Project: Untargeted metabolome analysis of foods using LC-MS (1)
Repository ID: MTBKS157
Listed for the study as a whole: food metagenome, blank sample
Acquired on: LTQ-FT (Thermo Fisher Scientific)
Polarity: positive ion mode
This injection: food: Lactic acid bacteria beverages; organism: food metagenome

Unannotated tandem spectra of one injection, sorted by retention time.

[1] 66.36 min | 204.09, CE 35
m/z	Int.
95.892	18
97.077	8
113.862	48
117.962	1
121.887	2
125.929	40
127.122	7
137.956	25
144.004	100
144.948	4
150.037	10
155.915	14
168.021	85
174.177	2
186.099	63

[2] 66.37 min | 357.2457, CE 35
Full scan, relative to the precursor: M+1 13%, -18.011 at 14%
m/z	Int.
120.993	1
169.069	1
224.259	4
245.109	2
251.260	4
265.030	5
271.198	2
299.331	6
313.298	4
316.358	2
323.397	26
329.070	5
329.867	3
333.351	1
341.319	100
350.052	3

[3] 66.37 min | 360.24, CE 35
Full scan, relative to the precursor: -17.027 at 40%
m/z	Int.
111.121	13
115.959	11
136.836	7
146.945	10
170.809	26
176.951	18
241.297	3
248.959	8
269.275	5
270.175	14
278.956	9
282.348	10
289.117	28
306.906	16
308.977	8
311.117	82
323.295	10
324.126	14
325.102	41
341.229	6
342.029	54
342.761	100

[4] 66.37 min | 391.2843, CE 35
m/z	Int.
113.026	18
122.951	15
128.928	17
134.092	5
149.090	76
149.958	18
151.040	9
152.874	29
166.943	19
210.208	12
247.802	7
260.861	34
262.052	24
279.089	23
280.146	26
292.101	5
301.142	26
323.099	23
332.191	19
341.094	40
343.297	75
346.100	7
347.165	74
360.970	40
372.165	11
374.095	35
375.206	100

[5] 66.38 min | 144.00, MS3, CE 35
m/z	Int.
125.975	100

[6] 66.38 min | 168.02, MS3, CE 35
m/z	Int.
98.074	29
107.966	23
109.914	94
124.114	18
125.997	100
127.061	8
139.905	23
149.938	88

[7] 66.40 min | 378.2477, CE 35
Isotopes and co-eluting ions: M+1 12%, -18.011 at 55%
m/z	Int.
134.983	17
155.068	13
182.941	16
204.096	33
221.108	13
235.027	19
251.165	65
254.788	74
300.346	41
311.251	10
342.010	36
342.791	68
349.269	39
359.747	16
360.946	100

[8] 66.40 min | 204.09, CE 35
m/z	Int.
84.064	4
84.890	1
95.918	16
96.911	4
98.901	2
113.908	42
121.847	6
125.942	36
127.062	2
138.000	26
143.912	87
144.831	10
149.985	4
156.006	19
161.976	5
167.961	100
173.908	2
185.950	54

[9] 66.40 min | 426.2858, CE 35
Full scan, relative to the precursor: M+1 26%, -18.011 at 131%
m/z	Int.
145.042	5
194.890	9
200.850	8
242.079	19
251.029	8
288.188	39
385.379	13
391.208	6
408.083	100
409.485	7
410.271	24
420.051	5
423.866	10

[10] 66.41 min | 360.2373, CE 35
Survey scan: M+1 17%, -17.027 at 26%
m/z	Int.
182.907	10
190.887	11
206.980	19
215.027	24
234.965	7
270.192	7
275.151	17
293.138	8
311.142	42
319.114	32
324.838	100
329.078	25
341.386	80

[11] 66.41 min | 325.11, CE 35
m/z	Int.
163.063	2
212.106	3
229.005	1
268.161	100
269.263	35
271.131	1
289.062	4
307.286	9

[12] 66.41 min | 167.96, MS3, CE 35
m/z	Int.
109.931	100
126.137	91
127.013	25
138.113	59
150.045	26

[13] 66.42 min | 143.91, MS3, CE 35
m/z	Int.
125.945	100

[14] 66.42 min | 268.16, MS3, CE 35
m/z	Int.
120.862	15
183.932	6
212.113	100

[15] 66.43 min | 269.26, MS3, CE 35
m/z	Int.
60.509	1
203.966	6
212.304	43
213.095	100
253.170	16

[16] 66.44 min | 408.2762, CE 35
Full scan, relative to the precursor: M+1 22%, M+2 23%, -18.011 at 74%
m/z	Int.
217.022	13
228.034	8
254.141	16
264.271	22
269.129	8
300.886	18
323.349	10
332.235	43
337.146	23
358.964	71
373.200	59
379.740	24
390.328	24
391.239	41
399.295	100

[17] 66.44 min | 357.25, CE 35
m/z	Int.
173.173	1
194.213	7
241.056	4
245.182	3
277.128	3
321.391	5
329.225	2
339.298	100
352.396	12

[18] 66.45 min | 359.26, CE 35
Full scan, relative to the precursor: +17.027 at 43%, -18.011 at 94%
m/z	Int.
85.954	3
137.176	2
223.222	2
239.273	4
251.015	11
255.310	1
269.756	3
275.132	1
290.822	2
296.220	3
309.172	3
313.135	5
318.008	1
323.327	17
329.175	9
341.260	100
342.072	8
344.664	2

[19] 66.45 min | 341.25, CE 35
m/z	Int.
113.120	1
122.901	3
173.133	2
183.003	3
217.022	2
227.103	3
247.221	3
251.153	8
253.133	8
255.035	6
263.122	1
284.833	2
290.137	1
297.031	2
299.220	4
300.968	2
305.342	6
323.353	100

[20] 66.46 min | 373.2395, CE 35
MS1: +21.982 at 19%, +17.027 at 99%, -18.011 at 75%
m/z	Int.
174.958	25
195.128	23
231.203	34
239.185	15
244.160	16
258.172	17
281.759	37
282.933	60
295.126	10
297.316	12
299.117	22
319.172	22
327.077	74
331.392	27
332.118	43
336.901	22
337.716	27
355.252	100
370.355	11

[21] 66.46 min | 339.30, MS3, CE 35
m/z	Int.
106.998	2
119.066	3
135.368	3
161.183	1
162.948	2
173.249	2
187.307	2
245.113	1
257.152	3
262.945	6
283.472	1
297.325	5
303.361	6
311.454	2
321.366	100

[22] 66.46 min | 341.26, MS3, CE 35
m/z	Int.
159.079	24
163.251	9
238.258	6
242.977	12
245.167	11
323.246	100

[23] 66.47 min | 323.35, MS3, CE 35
m/z	Int.
105.029	19
107.017	22
118.948	24
129.105	27
134.944	56
157.242	33
163.345	48
175.139	26
182.959	100
197.159	24
208.636	19
217.353	28
244.751	13
245.524	17
263.427	79
267.264	36
279.083	48
285.333	24
305.262	79

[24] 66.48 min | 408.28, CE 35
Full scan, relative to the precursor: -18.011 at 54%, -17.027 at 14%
m/z	Int.
337.418	97
355.063	20
359.230	40
362.273	17
373.400	24
391.340	100

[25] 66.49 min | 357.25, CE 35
m/z	Int.
245.203	3
281.012	1
297.205	1
321.317	8
326.248	1
339.311	100

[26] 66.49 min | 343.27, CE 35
m/z	Int.
190.976	2
211.916	2
296.996	2
307.348	2
325.275	100
326.161	2

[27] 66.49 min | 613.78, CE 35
m/z	Int.
433.329	34
457.034	12
510.979	30
526.780	11
559.054	43
576.646	23
595.258	100

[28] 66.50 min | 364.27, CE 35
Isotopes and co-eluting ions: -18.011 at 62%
m/z	Int.
138.868	44
153.023	100
225.154	28
315.330	42
346.277	72

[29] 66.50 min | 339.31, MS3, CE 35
m/z	Int.
120.960	2
165.159	1
186.936	2
193.115	6
205.047	2
212.940	5
237.145	6
241.124	3
243.208	9
245.217	6
257.215	4
283.512	2
293.232	4
297.388	2
303.170	11
321.300	100

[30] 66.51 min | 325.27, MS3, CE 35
m/z	Int.
125.165	16
127.272	24
132.844	13
149.111	10
177.063	11
182.974	6
197.055	17
201.143	62
247.085	86
289.459	32
306.645	14
307.289	100

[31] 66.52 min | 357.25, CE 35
m/z	Int.
155.203	1
185.132	1
196.839	2
208.896	1
215.251	1
245.017	4
255.218	5
263.192	2
264.789	2
283.034	2
321.185	4
322.002	1
339.250	100

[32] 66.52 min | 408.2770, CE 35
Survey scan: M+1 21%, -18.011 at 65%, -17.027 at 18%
m/z	Int.
123.002	4
151.149	9
153.114	8
173.136	9
199.041	30
233.236	8
271.335	20
278.228	16
306.189	4
326.893	14
337.399	8
341.153	26
353.268	8
355.147	23
357.959	9
359.195	9
367.023	9
372.800	13
391.480	100

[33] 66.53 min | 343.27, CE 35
m/z	Int.
217.061	1
243.222	3
268.157	4
272.153	1
290.311	2
297.319	4
308.084	1
315.166	1
325.238	100

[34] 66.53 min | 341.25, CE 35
m/z	Int.
108.973	2
143.036	2
148.897	4
168.887	5
176.945	2
178.046	2
198.090	4
216.970	3
221.213	6
229.998	4
235.293	3
247.274	4
251.060	13
252.973	1
256.718	3
275.296	5
283.055	4
295.221	11
297.228	3
305.257	1
313.144	2
323.326	100
324.057	6
327.069	1

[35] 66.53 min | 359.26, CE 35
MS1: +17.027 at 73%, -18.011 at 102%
m/z	Int.
163.071	9
244.787	7
301.297	10
313.171	6
322.899	4
327.348	47
341.204	100

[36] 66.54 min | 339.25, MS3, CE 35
m/z	Int.
108.949	1
132.932	1
148.944	4
161.292	5
163.070	3
173.391	5
180.823	1
189.283	3
215.372	4
217.153	5
221.254	4
223.000	2
241.297	3
245.174	8
249.170	2
265.074	3
267.474	5
293.184	7
302.976	1
321.362	100

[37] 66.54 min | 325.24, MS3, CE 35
m/z	Int.
110.859	5
120.884	25
136.445	20
151.377	24
155.412	22
163.117	8
173.241	14
198.973	10
211.135	4
237.228	26
247.197	34
255.296	4
271.185	12
307.039	100

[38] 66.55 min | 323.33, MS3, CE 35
m/z	Int.
92.999	21
160.898	62
170.730	26
172.883	31
181.066	83
197.173	47
221.289	71
245.408	66
247.618	14
279.144	44
281.200	40
295.351	100

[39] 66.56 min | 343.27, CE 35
m/z	Int.
150.880	1
255.196	2
312.025	2
325.259	100
326.166	1

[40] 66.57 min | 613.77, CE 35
m/z	Int.
209.083	63
447.253	67
455.965	25
577.209	20
595.318	100

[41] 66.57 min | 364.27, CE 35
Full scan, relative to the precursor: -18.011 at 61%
m/z	Int.
137.052	59
147.070	13
185.141	17
223.285	15
259.183	55
261.144	31
283.333	11
295.338	43
305.205	41
306.153	12
327.886	15
329.133	100
332.215	15
346.285	19
347.159	52
348.291	9

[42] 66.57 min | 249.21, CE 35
m/z	Int.
101.050	1
114.855	28
117.046	6
134.996	5
136.918	1
138.900	1
146.927	2
149.089	4
163.054	2
166.914	5
173.084	100
174.956	6
189.200	2
193.142	4
200.048	2
204.866	5
213.193	4
217.098	3
220.176	1
230.962	30

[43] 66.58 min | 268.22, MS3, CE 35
m/z	Int.
183.903	1
212.159	100
252.076	15

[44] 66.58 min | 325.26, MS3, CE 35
m/z	Int.
94.963	3
103.060	9
109.055	11
128.727	9
129.398	4
142.999	4
144.939	8
150.046	3
158.978	11
168.949	7
181.229	6
183.302	11
184.875	10
191.220	8
193.451	5
212.929	7
215.384	3
222.438	10
223.158	12
225.504	4
237.188	11
242.956	5
247.253	61
251.325	4
279.249	5
289.322	28
297.343	7
307.193	100

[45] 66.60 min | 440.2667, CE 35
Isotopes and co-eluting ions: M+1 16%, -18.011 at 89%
m/z	Int.
132.941	32
234.153	66
290.216	15
299.054	13
314.805	27
405.218	12
422.095	100

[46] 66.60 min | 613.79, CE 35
m/z	Int.
195.226	100
359.058	70
443.121	47
577.281	35
596.323	74

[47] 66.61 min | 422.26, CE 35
m/z	Int.
172.925	100
227.156	64
265.263	45
282.933	56
405.493	62

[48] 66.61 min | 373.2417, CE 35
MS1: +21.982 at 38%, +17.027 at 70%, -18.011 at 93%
m/z	Int.
166.965	3
177.138	3
211.007	7
224.893	2
261.320	2
265.052	2
271.290	8
279.164	17
281.023	2
290.782	8
300.996	3
313.050	13
331.663	3
337.193	5
337.989	9
355.197	100
357.142	5

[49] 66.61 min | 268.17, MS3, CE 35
m/z	Int.
212.145	100
226.323	1
252.057	7

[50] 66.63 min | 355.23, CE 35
m/z	Int.
133.079	4
155.050	4
159.200	4
161.199	3
164.793	2
191.138	2
195.996	3
207.263	1
210.974	2
213.144	3
224.973	4
309.330	4
314.279	1
331.720	2
337.286	100

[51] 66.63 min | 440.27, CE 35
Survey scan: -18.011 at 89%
m/z	Int.
213.199	14
222.791	9
310.166	12
350.078	28
352.136	16
381.964	15
384.116	18
385.127	25
402.127	19
404.693	100
422.279	36
